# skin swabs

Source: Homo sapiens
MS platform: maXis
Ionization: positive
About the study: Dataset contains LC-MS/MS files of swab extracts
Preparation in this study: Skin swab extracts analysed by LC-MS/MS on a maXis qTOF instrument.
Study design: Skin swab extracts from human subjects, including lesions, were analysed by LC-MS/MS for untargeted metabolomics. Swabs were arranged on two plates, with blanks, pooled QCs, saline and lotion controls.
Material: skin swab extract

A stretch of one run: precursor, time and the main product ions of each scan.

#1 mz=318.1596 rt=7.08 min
85.0640 25
97.0287 99
98.0320 13
99.0564 8
109.0283 100
127.0405 32
128.0411 13
151.0931 8
167.0701 44
181.0866 39
182.0891 9
197.0806 88
211.1008 21
229.1083 12
278.2535 15
281.1313 21
299.1454 11
318.1635 13

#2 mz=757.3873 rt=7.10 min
161.1172 6
167.0214 6
169.1786 6
199.0940 7
215.2042 7
315.0305 7
319.1770 8
325.1428 7
339.1401 8
353.1619 7
357.1486 10
402.2562 7
441.2392 7
460.2425 6
607.2888 7
630.8801 6
637.3870 6
757.3983 100

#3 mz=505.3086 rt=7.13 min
89.0611 6
97.0656 5
103.0762 4
117.0879 4
131.1053 6
133.0817 11
147.0984 9
148.1196 4
169.1154 5
196.9728 4
229.2166 6
243.2355 4
290.1768 4
365.6748 5
502.3191 4
502.3762 4
503.3365 100
505.3132 67

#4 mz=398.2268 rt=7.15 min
149.0216 100
150.0270 18
166.1230 11
217.0760 10
234.8159 9
239.0954 17
240.0712 23
240.1032 95
250.0886 29
252.0665 25
266.0794 48
267.0893 16
268.0970 10
271.0753 9
296.1254 18
315.1369 9
369.1979 23
370.2007 15

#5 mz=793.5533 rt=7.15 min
133.0803 1
155.1082 1
216.2041 1
254.0467 1
474.2062 1
482.3248 1
512.7890 1
534.1227 1
653.9537 1
660.4710 1
738.4835 1
754.1229 1
774.4376 1
790.5244 1
790.5831 1
791.5659 1
791.6226 1
793.5634 100

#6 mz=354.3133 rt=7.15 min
77.0098 17
85.0474 17
97.0210 15
97.1003 16
123.1163 15
169.1422 13
170.0995 21
176.9846 12
251.1818 11
283.2410 20
295.2908 13
313.2899 22
314.3029 19
331.3033 95
332.3048 22
333.3090 11
349.3755 15
354.3168 100

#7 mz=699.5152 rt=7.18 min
89.0578 5
133.0861 16
134.0880 10
177.1154 8
178.1163 6
221.1438 6
265.1609 9
310.3041 6
327.2034 5
353.2146 5
445.3515 4
485.2830 4
503.3035 100
504.3112 21
505.2711 4
697.4962 4
697.9447 6
699.5170 9

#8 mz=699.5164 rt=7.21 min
89.0571 9
177.1123 16
222.1418 9
228.1212 9
255.1148 9
378.3336 9
397.2487 8
459.2739 10
503.3013 100
504.3062 10
506.3221 9
610.0521 12
633.4628 12
644.1678 8
696.4271 24
696.9228 8
697.4291 13
699.5121 9

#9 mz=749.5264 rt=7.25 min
185.1614 1
208.1516 1
263.1886 1
305.6661 1
308.2467 1
310.3141 1
321.2300 1
379.9681 1
497.3644 8
502.3609 1
550.4559 1
573.3369 1
638.1675 1
706.4288 1
707.9902 1
745.5835 2
747.5417 2
749.5367 100

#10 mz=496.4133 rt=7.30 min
89.0578 7
103.0751 3
133.0862 17
134.0883 6
157.0843 3
177.1109 6
228.1276 5
239.1061 3
239.1449 3
283.1757 100
284.1780 17
284.2437 3
293.0954 4
384.2937 5
462.2285 3
479.3960 17
496.4200 38

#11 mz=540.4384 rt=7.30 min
97.0974 20
131.0711 21
133.0878 51
165.0827 22
218.1935 19
219.1526 24
221.1272 25
229.2212 45
241.8773 18
243.1770 18
327.2044 100
328.2086 21
331.2743 20
480.4756 18
507.3352 18
519.3134 22
520.3038 23
524.4162 34

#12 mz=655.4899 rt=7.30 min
89.0570 32
98.1038 24
103.0810 23
133.0907 92
178.1142 23
285.2800 26
316.2124 21
327.2296 60
329.2992 33
349.2017 39
353.2189 24
353.2893 22
397.2418 22
415.2569 23
459.2787 31
613.9330 22
653.4354 33
655.4978 100

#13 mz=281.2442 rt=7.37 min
83.0778 31
95.0834 37
105.0726 35
109.1322 30
120.0866 31
133.1076 29
139.1508 31
153.1247 35
175.1449 31
179.1841 58
180.9599 48
182.1867 30
197.1531 44
207.1755 29
211.1710 36
221.1853 29
245.2288 68
263.2400 100

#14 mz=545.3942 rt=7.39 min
84.0855 2
125.1342 2
147.1014 5
211.0901 2
229.2167 3
243.1163 3
263.0497 3
294.7216 3
316.2211 2
319.1090 3
375.1714 9
376.1798 4
417.2490 3
461.2683 2
487.2967 18
488.3108 3
543.3824 2
545.4000 100

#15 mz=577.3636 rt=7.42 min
83.0894 2
161.1167 2
227.2104 2
233.1328 2
235.1658 2
273.1315 5
285.1793 2
308.8907 2
337.1971 2
352.2578 2
369.2949 6
436.2596 3
436.2928 2
461.2100 2
543.2923 2
575.4207 2
575.8508 2
577.3715 100

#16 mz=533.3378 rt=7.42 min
89.0612 1
99.0987 1
141.1224 2
161.1184 1
188.1249 1
199.0949 1
205.1414 1
228.1146 1
231.1272 1
233.2369 1
318.7266 1
352.2513 1
375.2573 1
420.3340 1
519.8948 1
531.2539 1
531.3729 1
533.3444 100

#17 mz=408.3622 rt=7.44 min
89.0600 10
90.0596 4
96.9821 4
130.1071 5
133.0858 11
151.0970 7
177.1171 5
195.1260 18
204.0112 5
325.2726 5
347.3151 10
347.3839 4
353.7375 5
391.3431 100
392.3442 18
393.3441 4
406.2950 5
408.3667 10

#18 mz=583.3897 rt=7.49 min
89.0596 7
101.0605 9
133.0880 6
147.0984 8
186.1929 4
250.1837 5
273.1691 6
287.2602 4
293.1954 6
355.2377 4
459.2864 5
481.3050 4
565.9877 5
572.9012 8
580.6893 5
580.9077 7
581.4219 10
583.3903 100

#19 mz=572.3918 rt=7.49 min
103.0764 76
115.0711 38
116.1025 38
127.1475 40
129.1282 39
133.0892 66
147.1038 60
171.1852 60
221.0819 41
229.2193 100
243.1701 60
250.1904 76
263.1813 38
272.1989 65
323.2232 53
373.2175 73
397.8782 43
557.4146 66

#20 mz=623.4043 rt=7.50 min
87.0798 58
117.0907 51
147.1092 50
213.1994 53
237.0733 70
246.9227 100
248.9233 73
287.1389 61
291.0023 55
308.2263 96
317.1597 68
334.9377 93
459.2818 98
479.3586 51
561.8838 53
606.4975 74
621.0743 52
621.3928 60

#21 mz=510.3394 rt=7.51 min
98.1079 12
127.1518 12
129.1249 12
133.1024 10
223.1380 9
235.1519 12
243.2358 10
248.0837 8
261.9158 11
263.1746 12
278.2219 9
376.1913 8
401.3569 11
417.2878 15
453.7254 9
471.3368 12
507.8877 8
510.3454 100

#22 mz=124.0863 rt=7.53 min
123.0895 8
124.0869 100

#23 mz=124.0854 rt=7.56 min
123.0940 12
124.0351 26
124.0868 100
124.1190 12

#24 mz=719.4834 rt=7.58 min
99.0836 61
185.1907 100
189.0803 51
212.1524 55
228.1239 44
258.1526 52
264.1605 41
285.1785 43
305.8854 41
447.2587 46
449.2344 41
493.3302 49
538.2598 42
617.4443 46
717.1924 49
717.2433 46
717.4454 47
717.7856 64

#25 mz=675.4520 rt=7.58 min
89.0604 26
133.0835 20
171.1710 26
212.0259 16
226.1040 16
235.0988 18
272.2009 19
278.0664 16
282.2487 17
329.2852 17
359.2587 19
395.2776 20
419.2252 25
469.2893 18
505.2973 17
672.4307 100
672.9418 67
673.4397 48

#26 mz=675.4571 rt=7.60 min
107.9687 3
131.0688 3
137.1308 3
184.1101 3
229.2191 3
273.2388 3
284.2496 3
316.0602 3
329.2542 5
372.2537 3
395.2743 4
445.2898 5
617.4692 3
672.4302 25
672.9360 25
673.4347 15
673.9246 6
675.4657 100

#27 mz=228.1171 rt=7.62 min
107.0485 6
155.1420 4
163.9641 5
186.9544 9
228.1186 100

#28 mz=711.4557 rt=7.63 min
101.0770 13
147.1059 13
161.1355 13
185.1941 15
229.2135 16
313.1996 13
333.7325 12
451.2706 13
579.2188 15
579.8131 15
628.9231 16
629.4135 13
698.8944 18
707.4838 26
707.9803 13
708.4531 38
708.5499 13
711.4662 100

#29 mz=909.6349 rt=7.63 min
147.1027 31
226.1015 37
257.1366 46
356.8230 37
543.6816 27
584.6956 29
607.3970 27
634.4279 35
645.8476 50
668.4500 31
749.4644 40
781.1087 40
824.3174 28
869.9101 34
894.6434 29
906.6807 34
907.5550 57
907.6287 100

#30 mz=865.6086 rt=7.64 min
239.2326 1
250.8056 1
325.1178 1
416.2153 1
557.2013 1
563.4409 1
645.4622 1
650.9118 1
653.3060 1
658.8621 1
699.4548 1
845.5189 1
846.8928 1
861.5455 1
861.6787 2
863.5787 1
863.6768 1
865.6199 100

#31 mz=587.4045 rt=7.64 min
85.0630 7
134.0888 6
146.0882 8
175.1349 12
177.1143 6
191.1277 7
204.1384 7
219.1667 5
291.3102 5
313.1979 5
314.3100 5
333.1826 5
503.2932 8
552.0207 5
584.3993 14
585.3791 9
585.4551 9
587.4104 100

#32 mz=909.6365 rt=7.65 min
147.9173 4
160.1419 3
173.1489 3
270.8700 4
337.2447 4
483.3791 4
539.7859 3
585.8362 4
645.4581 3
651.0595 3
694.8027 4
707.9883 3
758.8154 3
873.2087 4
905.6954 5
907.5892 7
907.6478 6
909.6496 100

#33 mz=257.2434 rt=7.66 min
77.0042 60
85.1029 36
111.0750 59
118.9655 45
135.1175 100
139.1139 42
141.9812 42
144.9464 35
167.0564 53
173.0119 46
175.0068 48
187.1683 49
201.1825 59
215.8977 80
219.1757 59
228.8912 38

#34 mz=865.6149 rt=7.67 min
371.1687 1
383.0286 2
430.6794 1
509.3119 1
527.4012 2
561.7287 1
586.7269 1
636.8605 1
648.6630 1
677.8069 1
705.6282 2
753.1978 2
787.9882 1
796.0305 1
862.6840 1
863.5356 1
863.5851 2
865.6240 100

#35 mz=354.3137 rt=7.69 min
77.0040 7
97.0504 4
99.0631 19
101.0367 4
131.0912 7
135.0830 4
149.0836 3
172.1110 3
186.0053 4
191.1720 4
246.2014 4
296.2829 5
313.2947 15
331.3044 84
332.3112 22
333.3024 9
352.4006 3
354.3181 100

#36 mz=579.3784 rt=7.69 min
147.1050 3
161.1190 2
233.1847 2
249.1047 2
273.1280 7
277.0782 3
322.8629 2
359.1824 3
377.2116 2
408.1929 2
422.8571 2
569.3044 2
573.3966 2
574.0850 2
576.3843 2
576.7017 2
577.0274 2
579.3859 100

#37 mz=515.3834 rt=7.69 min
87.0807 52
103.0770 41
133.0849 48
147.1061 38
171.1693 44
177.1169 30
205.1446 100
229.1247 35
229.2157 41
243.2336 45
270.1327 45
300.1436 31
307.2581 38
343.2228 33
495.8129 42
506.3689 51
506.8678 92
513.3782 69

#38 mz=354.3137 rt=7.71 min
75.0257 6
113.0765 7
121.0714 8
141.1089 7
147.0874 10
154.1027 6
183.1240 5
211.2392 7
230.1239 5
295.3050 7
310.1177 6
310.3087 7
313.2854 16
331.3005 70
332.3016 17
335.2925 5
352.3359 6
354.3178 100

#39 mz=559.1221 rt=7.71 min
177.1118 55
191.1166 58
207.0309 58
228.1213 77
236.1543 44
266.9966 63
277.1354 46
281.0758 45
300.0916 51
357.0618 47
371.1123 72
373.0988 92
437.2921 46
441.0988 55
551.4033 100
557.2370 46
557.3677 79
557.4321 46

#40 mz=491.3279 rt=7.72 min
97.9650 49
117.0890 67
145.1192 66
147.0999 66
191.9613 62
201.1577 51
228.1344 90
243.1447 82
312.9467 80
426.2162 76
432.3123 49
457.2552 43
473.2126 45
474.0205 51
475.2980 43
475.3948 64
481.8781 62
489.3897 100

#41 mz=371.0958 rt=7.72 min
87.0533 37
267.0016 27
268.9851 43
272.8892 23
285.0074 39
287.0054 27
293.1984 27
312.3689 23
327.2285 21
329.2565 49
330.2559 22
342.0576 31
347.2572 30
354.2649 23
355.0783 28
368.4329 54
369.2874 45
369.4318 100

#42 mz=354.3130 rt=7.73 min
75.0264 4
77.0010 4
95.0204 4
99.1130 4
117.0772 6
127.0884 4
146.1095 4
147.0834 9
163.1179 5
254.8321 3
295.2898 6
313.2872 17
331.2615 4
331.3013 86
332.3020 27
333.3120 4
349.3109 6
354.3171 100

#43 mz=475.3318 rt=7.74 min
99.0796 3
102.0599 2
147.0580 3
149.1179 3
215.9014 3
217.0458 3
241.1074 3
292.0886 3
293.1689 2
389.2236 3
399.2488 2
432.0210 3
455.3508 2
455.7766 2
472.3700 3
473.3079 3
473.3555 4
475.3387 100

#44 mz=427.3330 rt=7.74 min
149.1274 6
153.1279 8
181.1922 6
191.1324 6
191.2287 4
211.0933 8
215.8954 8
228.1221 11
233.2559 3
323.2639 7
382.3331 4
409.2879 9
409.3557 6
424.4529 4
424.4924 8
425.3166 5
425.4581 4
427.3372 100

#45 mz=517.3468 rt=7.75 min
83.0817 8
107.0719 13
117.0906 7
133.0843 7
171.1751 10
176.1399 9
228.1193 9
243.2430 10
264.2104 9
267.1946 9
399.1886 7
494.2064 9
507.3438 7
507.8545 8
509.4418 10
515.3862 9
515.8434 7
517.3539 100

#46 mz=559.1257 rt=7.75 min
87.0829 41
89.0572 72
101.0584 44
117.0909 55
143.1073 35
171.1741 32
207.0208 40
227.1187 38
243.2357 33
245.0830 38
357.0742 34
360.9555 33
373.2264 37
470.3433 35
476.8792 34
542.6703 41
557.3968 61
559.1268 100

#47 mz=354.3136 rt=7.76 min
103.0554 5
113.0783 5
119.0317 4
121.0676 4
129.0747 5
145.1055 4
227.1459 4
244.8880 5
295.2906 5
310.3725 4
313.2920 28
314.3095 7
331.3029 98
332.3026 22
333.3055 10
349.3090 4
350.3063 4
354.3166 100

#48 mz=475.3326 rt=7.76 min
89.0607 4
117.0893 12
124.0827 8
129.0891 5
133.0869 10
147.1030 5
149.1047 4
171.1736 5
205.1388 5
213.1082 6
225.0154 5
249.1601 5
320.9878 4
362.2204 5
419.1897 4
433.3127 7
437.3112 5
475.3383 100

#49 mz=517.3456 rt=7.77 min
89.0606 8
147.1092 9
148.1219 8
175.1494 12
186.1904 8
215.1691 8
235.1784 13
287.2985 11
299.0963 8
301.1330 8
318.2001 8
474.0189 9
477.4221 9
506.3610 10
514.3550 8
514.4761 8
515.4058 15
517.3495 100

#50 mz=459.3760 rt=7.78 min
121.0997 17
143.1078 100
171.0171 28
187.1482 24
227.2189 27
229.1439 19
231.1740 16
235.0293 21
235.9691 21
342.8415 15
387.2744 18
398.2034 18
402.9143 25
423.3451 16
441.3708 50
442.8797 18
457.3447 34
459.3751 39

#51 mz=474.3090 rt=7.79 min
100.1202 23
133.0991 24
147.0968 24
162.9051 19
205.1474 22
207.1451 31
254.1407 22
270.8582 20
309.2701 23
315.1756 27
334.2000 23
351.7049 27
419.2188 16
427.2885 19
429.8704 29
463.2528 23
472.3634 33
474.3136 100

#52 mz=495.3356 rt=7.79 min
101.0598 49
101.0968 74
117.0923 67
133.0870 46
157.1205 49
175.1310 100
175.1544 45
177.1254 67
223.1207 48
228.1211 38
233.1686 43
279.2089 38
367.2613 40
373.2097 76
386.7303 65
407.2844 38
425.2976 37
479.3783 39

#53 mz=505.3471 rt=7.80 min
81.0301 100
89.0614 27
115.0767 33
117.0902 35
157.1204 81
175.1355 34
177.1186 27
215.1612 50
309.2315 29
329.2047 25
331.2563 30
353.2360 26
364.2766 28
384.7266 30
429.2878 26
430.2914 26
503.3383 36
503.3895 33

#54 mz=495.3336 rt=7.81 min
99.0813 21
117.0905 60
127.1486 24
157.1241 35
172.1227 16
175.1298 32
219.1350 17
231.1583 17
233.1717 25
291.2226 27
299.2818 17
310.0884 18
316.7945 15
327.0578 20
363.1281 19
492.3304 32
493.3483 17
495.3372 100

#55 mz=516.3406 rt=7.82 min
87.0477 20
131.1075 14
157.1216 12
161.1190 9
223.0592 12
223.1699 17
243.1537 7
244.0984 11
273.2005 9
302.1616 13
313.1002 8
351.8476 10
429.3210 17
473.7137 12
474.3201 11
480.9122 8
488.3198 10
516.3410 100

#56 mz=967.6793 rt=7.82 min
106.9498 3
189.1511 4
253.1010 3
289.9253 3
504.9000 3
618.7906 3
626.9563 2
677.9733 2
681.5559 5
690.4271 3
846.4373 2
922.0369 3
953.6627 2
960.8415 3
965.5963 4
965.6871 8
965.9601 3
967.6898 100

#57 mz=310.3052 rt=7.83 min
95.0902 75
97.0988 60
110.1045 79
114.0931 90
123.1133 100
128.1016 55
129.1272 69
153.1270 67
157.1565 56
165.1659 69
212.2029 69
227.9924 46
234.1557 47
240.2243 53
275.2842 56
291.8939 48
293.2839 81
308.2636 45

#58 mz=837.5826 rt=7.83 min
103.0785 3
241.1760 2
247.0941 2
300.2378 3
395.2346 2
493.3102 3
498.7736 2
534.3398 2
661.8724 2
668.5546 1
686.6414 1
727.4316 2
757.0108 2
833.6415 2
835.0656 2
835.5490 3
835.6052 2
837.5916 100

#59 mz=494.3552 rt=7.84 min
81.0706 33
99.0772 33
117.0918 100
147.0951 30
153.9870 33
157.1297 39
175.1297 32
233.1768 42
237.1256 29
243.1426 22
287.0783 28
342.7773 23
395.1823 23
445.7924 23
449.8368 26
479.4019 28
489.3083 35
492.2307 33

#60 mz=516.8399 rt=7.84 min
100.0876 64
125.1276 64
133.0787 100
140.0721 56
169.1964 62
175.1335 61
191.1304 60
210.1200 99
215.1627 92
228.1222 67
234.1196 55
279.8257 54
297.2769 54
309.1002 58
339.2210 57
399.6543 58
514.0642 64
515.3355 70

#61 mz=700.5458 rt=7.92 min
147.1024 12
209.0802 13
229.0688 13
240.2310 14
273.2462 12
284.0448 12
335.2156 18
371.1030 16
381.1510 11
382.3291 18
474.7891 12
488.8635 13
489.3015 14
500.7957 15
536.0553 14
670.7573 24
698.4365 11
700.5505 100

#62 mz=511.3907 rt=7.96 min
127.1488 11
135.0806 32
175.1114 11
176.1364 10
193.1210 14
194.1266 10
235.1795 14
261.2233 100
262.2345 32
274.2676 10
279.1850 11
287.2738 13
309.3216 11
319.2601 48
320.2652 15
349.1722 10
495.3798 11
511.3907 31

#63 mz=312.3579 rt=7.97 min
107.0848 55
139.1365 21
140.0435 39
170.9964 36
211.2066 66
228.1163 58
254.8454 36
268.2534 38
275.1429 67
289.8644 48
310.3142 100

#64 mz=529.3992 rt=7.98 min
127.1376 3
141.1633 3
163.1130 5
228.1180 4
249.1719 3
257.2409 3
261.2198 3
262.2219 3
282.1912 4
283.2643 2
329.1871 3
367.1580 3
377.3000 4
461.2626 3
513.6070 3
527.3149 3
527.3945 4
529.4054 100

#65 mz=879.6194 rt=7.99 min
208.9689 43
316.9566 88
317.9987 44
329.7518 63
415.3095 52
457.0124 46
531.8406 42
544.3089 78
558.3431 100
571.8830 58
577.3542 46
621.6206 39
656.2402 38
757.4411 52
776.5626 53
844.1806 58
877.4092 49
877.5776 42

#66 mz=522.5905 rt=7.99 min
99.0791 7
117.0907 4
133.0887 5
141.1678 4
157.1236 8
176.1223 4
233.1782 8
234.1771 4
298.3371 8
313.3076 4
354.1245 4
457.0710 4
473.8015 6
481.3722 5
503.4005 5
507.4089 10
507.4345 8
522.5944 100

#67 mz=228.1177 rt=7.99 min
200.9813 11
228.1196 100

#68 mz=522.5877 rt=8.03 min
99.0810 90
101.0931 38
115.0733 36
117.0901 100
157.1236 90
175.1304 53
175.1589 51
205.1474 35
217.1205 30
233.1694 63
233.2031 46
265.1902 38
270.3127 49
284.0409 30
450.4057 35
481.3879 62
485.3568 34
519.3122 29

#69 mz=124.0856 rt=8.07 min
116.9681 4
124.0874 100

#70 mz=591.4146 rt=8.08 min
126.0769 3
147.1025 3
173.0501 3
176.0286 4
177.1104 3
228.1212 5
286.1422 3
291.2323 3
299.1218 3
309.8984 3
352.3573 8
379.3095 3
422.9509 3
461.7879 4
588.4484 10
588.5479 3
589.4149 7
591.4213 100

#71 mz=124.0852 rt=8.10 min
123.0903 15
123.1441 4
124.0868 100
124.1117 4

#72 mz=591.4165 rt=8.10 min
86.9852 1
133.0877 2
216.0852 1
225.2368 1
227.2452 2
237.1407 1
263.9813 2
351.0320 2
371.2462 2
403.2710 1
404.9446 2
562.8099 1
580.0529 2
581.2078 2
588.4530 8
589.2145 2
589.4236 4
591.4229 100

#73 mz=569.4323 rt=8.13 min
117.0971 10
127.1465 9
159.1175 10
163.1512 9
175.1295 9
193.1373 8
229.2124 9
261.2213 100
262.2200 13
309.2000 12
312.3314 9
319.2660 25
320.2721 11
377.3011 21
509.3797 10
566.4361 8
567.5814 9
569.4359 29

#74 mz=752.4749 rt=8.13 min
131.1062 9
169.2013 9
173.1054 7
184.8870 7
216.0980 7
227.2001 7
229.1146 7
263.0410 9
302.1914 11
315.2669 7
429.8054 7
514.7062 7
708.4556 13
732.9965 10
749.8125 7
750.0049 8
750.5132 16
752.4772 100
